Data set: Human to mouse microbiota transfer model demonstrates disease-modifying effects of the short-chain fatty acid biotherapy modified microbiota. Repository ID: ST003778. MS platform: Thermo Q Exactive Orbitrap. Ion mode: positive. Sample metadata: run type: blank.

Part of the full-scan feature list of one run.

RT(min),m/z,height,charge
12.78,696.8198,1.2e5,-
12.78,240.1446,1.1e5,-
12.80,738.8107,2.7e5,-
12.80,1074.7380,1.5e5,-
12.80,342.1347,1.0e5,-
12.81,685.8292,2.3e5,-
12.81,621.8567,2.2e5,-
12.81,853.7920,1.7e5,-
12.81,293.1812,1.5e5,-
12.81,121.9733,1.4e5,-
12.81,413.8612,1.3e5,-
12.81,268.1170,1.1e5,-
12.81,242.1867,9.6e4,-
12.83,208.9391,2.8e5,-
12.83,612.8367,1.3e5,-
12.83,105.0741,1.3e5,-
12.83,152.0708,1.2e5,-
12.83,293.9105,1.2e5,-
12.83,253.0821,1.1e5,-
12.83,288.1083,1.0e5,-
12.83,658.7771,9.4e4,-
12.84,203.9562,2.9e5,-
12.84,221.1176,1.5e5,-
12.84,559.8566,1.4e5,-
12.84,142.0506,1.3e5,-
12.84,196.1814,1.3e5,-
12.84,373.2585,1.1e5,-
12.84,183.0655,1.0e5,-
12.84,296.9015,9.3e4,-
12.84,215.1038,8.8e4,-
12.84,297.9219,8.5e4,-
12.86,158.1546,3.7e5,-
12.86,398.8726,8.6e4,-
12.87,128.9671,2.7e5,-
12.87,968.7766,2.6e5,-
12.87,235.9222,1.7e5,-
12.87,128.9729,1.5e5,-
12.87,486.8363,1.5e5,-
12.87,296.0519,1.4e5,-
12.87,472.3781,1.3e5,-
12.87,496.2994,9.8e4,-
12.87,398.8430,9.4e4,-
12.87,157.0975,9.3e4,-
12.87,354.8766,8.4e4,-
12.89,340.3279,1.5e5,-
12.89,979.7665,1.5e5,-
12.89,342.2656,1.2e5,-
12.89,132.0657,1.2e5,-
12.89,149.1177,1.0e5,-
12.91,778.8305,2.6e5,-
12.91,1158.7270,1.3e5,-
12.91,147.9983,1.1e5,-
12.91,274.8954,1.1e5,-
12.91,352.8762,1.1e5,-
12.91,314.9041,8.6e4,-
12.91,228.9017,8.4e4,-
12.92,442.9018,2.7e5,-
12.92,862.8111,1.7e5,-
12.92,698.7913,1.4e5,-
12.92,372.2501,1.3e5,-
12.92,452.3571,1.1e5,-
12.92,227.1393,1.1e5,-
12.92,331.1294,1.1e5,-
12.92,123.0073,9.7e4,-
12.94,165.0679,9.7e4,-
12.94,143.0818,9.4e4,-
12.95,694.8482,3.4e5,-
12.95,188.9420,1.5e5,-
12.95,352.7546,1.4e5,-
12.95,1114.7577,1.2e5,-
12.97,236.0730,3.8e5,-
12.97,676.8116,2.3e5,-
12.97,187.1447,1.3e5,-
12.97,679.4515,1.1e5,-
12.97,204.0884,9.5e4,-
12.98,358.8952,1.8e5,-
12.98,278.1737,1.0e5,-
12.98,297.1449,9.6e4,-
12.98,948.7706,9.4e4,-
13.00,341.1512,3.0e5,-
13.00,258.0548,2.1e5,-
13.00,191.1055,1.7e5,-
13.00,811.8037,1.4e5,-
13.00,895.7852,1.2e5,-
13.00,413.7914,1.1e5,-
13.00,454.3814,9.7e4,-
13.00,193.1343,8.7e4,-
13.01,162.1123,2.1e5,-
13.01,340.7837,1.1e5,-
13.01,348.7742,9.0e4,-
13.03,906.7755,1.9e5,-
13.03,319.1687,1.6e5,-
13.03,212.1232,1.6e5,-
13.03,265.2390,1.2e5,-
13.03,171.1208,9.3e4,-
13.03,138.0552,9.1e4,-
13.03,182.0242,8.5e4,-
13.05,154.0870,1.7e5,-
13.05,130.0678,1.3e5,-
13.05,453.4101,1.3e5,-
13.05,320.0920,1.2e5,-
13.05,222.1360,1.1e5,-
13.05,679.5722,1.0e5,-
13.05,147.1632,9.8e4,-
13.05,332.8694,9.8e4,-
13.06,172.0973,1.3e5,-
13.06,475.2919,9.5e4,-
13.06,275.1742,8.9e4,-
13.08,145.1001,4.0e5,-
13.08,265.1772,1.2e5,-
13.08,398.8730,1.1e5,-
13.08,250.1897,1.1e5,-
13.08,343.1543,1.1e5,-
13.08,142.1228,1.0e5,-
13.08,254.1248,1.0e5,-
13.08,127.0762,8.3e4,-
13.09,136.9501,2.4e5,-
13.09,508.8469,2.4e5,-
13.09,100.1123,2.0e5,-
13.09,340.2044,1.2e5,-
13.09,198.1857,9.2e4,-
13.09,152.0709,9.0e4,-
13.09,268.1910,8.8e4,-
13.11,235.1182,1.1e5,-
13.11,180.1025,1.0e5,-
13.11,150.0271,8.9e4,-
13.12,209.1847,3.8e5,-
13.12,173.1290,1.2e5,-
13.12,242.1866,1.1e5,-
13.12,184.1085,1.1e5,-
13.12,251.1614,9.7e4,-
13.12,160.1083,9.3e4,-
13.12,462.8504,9.0e4,-
13.14,238.1440,1.3e5,-
13.14,122.9700,1.2e5,-
13.14,173.0808,8.5e4,-
13.16,128.9365,2.7e5,-
13.16,233.9154,9.6e4,-
13.16,166.0647,9.3e4,-
13.16,212.0124,8.5e4,-
13.17,216.0315,1.0e5,-
13.19,392.2875,1.4e5,-
13.19,760.7889,1.4e5,-
13.19,169.9499,9.7e4,-
13.19,717.3314,9.6e4,-
13.19,113.0711,9.0e4,-
13.20,937.7766,1.3e5,-
13.20,340.3161,1.3e5,-
13.22,171.0641,1.5e5,-
13.22,296.2331,1.2e5,-
13.22,211.1446,9.2e4,-
13.22,222.1234,9.1e4,-
13.23,194.0495,3.9e5,-
13.23,464.8435,2.1e5,-
13.23,244.1296,1.6e5,-
13.23,149.1176,9.4e4,-
13.23,231.1339,8.5e4,-
13.25,154.0437,2.2e5,-
13.25,186.9126,1.4e5,-
13.25,579.8653,1.2e5,-
13.25,197.1293,1.2e5,-
13.26,102.0340,1.2e5,-
13.26,124.0040,1.2e5,-
13.26,140.9974,1.1e5,-
13.26,157.0975,1.0e5,-
13.26,270.8955,9.3e4,-
13.26,373.2583,8.9e4,-
13.26,696.8194,8.4e4,-
13.28,174.0634,2.7e5,-
13.28,212.0788,2.6e5,-
13.28,316.1885,2.5e5,-
13.28,166.0648,1.3e5,-
13.28,204.1237,1.0e5,-
13.28,208.1710,9.7e4,-
13.30,122.9701,1.0e5,-
13.30,334.1990,9.1e4,-
13.30,129.0549,8.8e4,-
13.30,147.9840,8.4e4,-
13.30,304.2483,8.4e4,-
13.31,559.8579,1.3e5,-
13.31,212.1400,9.7e4,-
13.33,261.1217,9.9e4,-
13.33,199.1699,9.8e4,-
13.34,212.1293,3.3e5,-
13.34,128.9703,2.7e5,-
13.34,202.0692,2.6e5,-
13.34,340.3287,2.5e5,-
13.34,161.0920,2.3e5,-
13.34,212.0560,2.0e5,-
13.34,212.0681,1.7e5,-
13.34,340.1798,1.6e5,-
13.34,129.0661,1.4e5,-
13.34,160.1084,1.2e5,-
13.34,185.1287,1.1e5,-
13.34,245.1504,9.2e4,-
13.34,1021.7572,8.8e4,-
13.34,539.8468,8.5e4,-
13.36,128.9458,2.2e5,-
13.36,128.0821,2.2e5,-
13.36,462.3503,1.4e5,-
13.36,171.1208,9.8e4,-
13.36,413.8611,9.0e4,-
13.36,146.1717,8.4e4,-
13.37,145.0845,2.7e5,-
13.37,396.2190,1.8e5,-
13.37,203.1073,1.2e5,-
13.37,198.0766,1.2e5,-
13.37,895.7859,1.1e5,-
13.37,465.1870,1.1e5,-
13.37,138.0553,9.4e4,-
13.37,198.1858,8.8e4,-
13.39,172.1197,3.7e5,-
13.39,355.1881,1.8e5,-
13.39,224.1860,1.0e5,-
13.39,379.2374,1.0e5,-
13.39,131.1293,8.9e4,-
13.40,120.1021,1.9e5,-
13.40,140.0344,9.2e4,-
13.40,658.7779,8.9e4,-
13.40,158.0969,8.5e4,-
13.42,172.1701,1.0e5,-
13.42,332.8694,9.8e4,-
13.42,163.0333,8.9e4,-
13.42,130.1342,8.4e4,-
13.44,270.8952,8.7e4,-
13.45,113.0711,1.1e5,-
13.45,277.7312,1.0e5,-
13.45,254.1250,8.7e4,-
13.45,121.9663,8.7e4,-
13.47,212.1761,1.6e5,-
13.47,226.1915,1.0e5,-
13.47,559.8559,9.2e4,-
13.47,129.0548,8.5e4,-
13.48,212.0564,2.1e5,-
13.48,128.9348,1.5e5,-
13.48,340.1815,1.5e5,-
13.48,152.0708,1.4e5,-
13.48,811.8031,1.1e5,-
13.48,184.1085,1.1e5,-
13.48,348.2576,9.4e4,-
13.48,226.1300,8.9e4,-
13.50,184.0609,1.2e5,-
13.50,296.0521,8.8e4,-
13.51,145.0974,1.2e5,-
13.51,357.2833,1.2e5,-
13.51,250.1894,1.1e5,-
13.51,218.1028,1.0e5,-
13.51,291.1622,9.0e4,-
13.55,293.1809,1.3e5,-
13.55,480.8215,1.1e5,-
13.55,143.0489,8.8e4,-
13.56,230.1252,1.4e5,-
13.56,465.1867,1.1e5,-
13.56,228.2325,9.6e4,-
13.56,116.0020,8.8e4,-
13.58,340.3028,2.6e5,-
13.58,212.0680,2.5e5,-
13.58,340.2040,1.8e5,-
13.58,453.4099,1.2e5,-
13.58,842.7994,1.1e5,-
13.58,251.1613,1.1e5,-
13.58,125.0711,8.8e4,-
13.59,212.1352,3.0e5,-
13.59,187.1447,1.0e5,-
13.61,291.1457,2.9e5,-
13.61,212.1122,2.8e5,-
13.61,570.8073,1.1e5,-
13.61,413.7914,9.6e4,-
13.63,122.5474,1.5e5,-
13.63,123.0072,9.5e4,-
13.63,240.1328,8.9e4,-
13.64,592.8288,1.4e5,-
13.64,317.1728,1.4e5,-
13.64,360.1821,1.0e5,-
13.64,148.0396,9.0e4,-
13.64,373.2586,9.0e4,-
13.64,228.9019,8.6e4,-
13.66,252.1448,2.6e5,-
13.66,297.1446,1.0e5,-
13.66,105.9539,1.0e5,-
13.66,208.1914,8.6e4,-
13.67,179.1069,1.1e5,-
13.67,288.1081,1.0e5,-
13.67,211.1446,1.0e5,-
13.67,129.1025,1.0e5,-
13.67,233.9154,9.9e4,-
13.67,302.5654,9.8e4,-
13.67,216.1238,9.8e4,-
13.67,130.1341,9.8e4,-
13.67,612.8348,9.6e4,-
13.67,140.0216,9.3e4,-
13.67,172.1700,9.1e4,-
13.67,130.1028,8.7e4,-
13.69,372.2496,1.3e5,-
13.69,178.0919,1.3e5,-
13.69,203.0533,1.2e5,-
13.72,294.2188,3.5e5,-
13.72,480.8209,1.5e5,-
13.72,640.8319,1.1e5,-
13.72,343.1544,1.1e5,-
13.72,240.1434,9.1e4,-
13.73,546.7953,1.8e5,-
13.73,277.7313,1.2e5,-
13.73,313.1761,1.0e5,-
13.73,590.8557,9.9e4,-
13.73,168.0770,9.5e4,-
13.73,255.2183,8.6e4,-
13.73,176.0921,8.5e4,-
13.75,177.0885,1.8e5,-
13.75,131.1294,8.7e4,-
13.77,340.1917,1.6e5,-
13.77,152.0331,1.2e5,-
13.78,300.7063,1.8e5,-
13.78,307.2129,1.1e5,-
13.78,342.1351,8.8e4,-
13.78,332.8693,8.4e4,-
13.80,221.1175,1.1e5,-
13.80,648.8171,8.6e4,-
13.80,262.1448,8.5e4,-
13.81,524.8098,1.2e5,-
13.81,226.1302,1.0e5,-
13.81,140.0345,8.6e4,-
13.83,186.0744,4.3e5,-
13.83,340.3285,1.6e5,-
13.83,498.3412,1.2e5,-
13.83,614.8048,1.1e5,-
13.83,128.9701,1.1e5,-
13.83,418.8487,1.1e5,-
13.83,682.5194,9.4e4,-
13.83,398.8426,9.3e4,-
13.83,236.1137,8.9e4,-
13.83,215.1142,8.4e4,-
13.84,340.3376,1.5e5,-
13.84,238.1441,1.0e5,-
13.84,250.1895,9.5e4,-
13.86,145.1087,3.9e5,-
13.86,530.8211,2.3e5,-
13.86,180.1024,9.9e4,-
13.86,198.1858,9.4e4,-
13.86,118.0501,8.7e4,-
13.88,212.1289,2.7e5,-
13.88,342.2658,1.5e5,-
13.88,293.9099,1.2e5,-
13.88,321.1754,1.1e5,-
13.88,254.1247,8.8e4,-
13.88,766.8060,8.6e4,-
13.89,143.0488,1.2e5,-
13.89,173.0810,9.7e4,-
13.89,652.7598,9.3e4,-
13.91,212.0570,2.5e5,-
13.91,225.1965,1.5e5,-
13.91,128.9364,1.0e5,-
13.92,118.0977,1.6e5,-
13.92,453.2780,1.5e5,-
13.92,239.1181,1.2e5,-
13.92,114.0664,8.8e4,-
13.92,173.1290,8.6e4,-
13.92,292.1715,8.6e4,-
13.94,185.1288,1.1e5,-
13.97,278.1738,1.1e5,-
13.97,203.0531,9.0e4,-
13.99,205.0689,2.9e5,-
13.99,340.1929,1.3e5,-
13.99,235.6893,1.1e5,-
13.99,379.2376,1.0e5,-
13.99,169.0476,1.0e5,-
13.99,172.1700,1.0e5,-
13.99,227.1392,9.3e4,-
13.99,157.0976,8.7e4,-
14.00,212.0789,2.9e5,-
14.00,213.1784,1.3e5,-
14.00,142.0509,1.3e5,-
14.00,186.9126,1.0e5,-
14.02,212.0625,1.5e5,-
14.02,149.1176,1.1e5,-
14.02,317.1728,1.0e5,-
14.02,480.8515,8.4e4,-
14.03,414.8506,1.4e5,-
14.03,129.0548,8.8e4,-
14.07,524.8087,1.1e5,-
14.07,297.1446,9.4e4,-
14.07,223.1308,9.1e4,-
14.07,146.1715,9.1e4,-
14.08,147.5876,3.1e5,-
14.08,564.8326,1.1e5,-
14.11,440.8298,2.0e5,-
14.11,148.0396,1.3e5,-
14.13,294.1680,2.8e5,-
14.13,138.1057,1.8e5,-
14.13,221.1078,1.2e5,-
14.13,86.0601,1.1e5,-
14.13,123.0072,8.9e4,-
14.14,308.8858,3.5e5,-
14.14,453.2780,1.3e5,-
14.14,129.1025,1.1e5,-
14.14,235.6893,1.1e5,-
14.14,218.1029,8.9e4,-
14.16,157.1703,4.3e5,-
14.16,233.9155,1.1e5,-
14.16,307.2133,1.1e5,-
